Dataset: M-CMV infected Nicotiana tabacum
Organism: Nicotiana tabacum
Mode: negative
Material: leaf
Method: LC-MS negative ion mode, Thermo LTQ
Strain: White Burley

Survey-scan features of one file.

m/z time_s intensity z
883.6 337 1.6e3 -
463.6 337 1.1e3 -
363.5 338 2.8e3 -
389.0 338 2.7e3 -
674.8 338 2.0e3 -
482.7 338 1.9e3 -
981.5 338 1.7e3 -
706.8 338 1.5e3 -
998.6 338 1.2e3 -
120.1 338 1.1e3 -
882.6 338 8.2e2 -
263.4 338 3.6e3 -
535.4 338 2.8e3 -
367.5 338 2.3e3 -
903.7 338 2.2e3 -
222.3 338 1.9e3 -
839.4 338 1.9e3 -
323.4 338 1.7e3 -
770.9 338 1.7e3 -
691.6 338 1.3e3 -
573.5 338 1.2e3 -
880.8 338 1.1e3 -
443.4 339 4.5e3 -
307.5 339 4.4e3 -
379.3 339 2.8e3 -
485.6 339 2.4e3 -
578.9 339 2.2e3 1
933.5 339 1.6e3 -
376.4 339 1.5e3 -
326.5 339 1.5e3 -
235.3 339 1.4e3 -
509.7 339 1.4e3 -
540.7 339 1.3e3 -
383.6 339 1.1e3 -
740.8 339 4.5e3 -
519.7 339 4.5e3 -
861.9 339 4.1e3 -
406.6 339 3.8e3 -
963.4 339 3.3e3 -
731.2 339 3.0e3 -
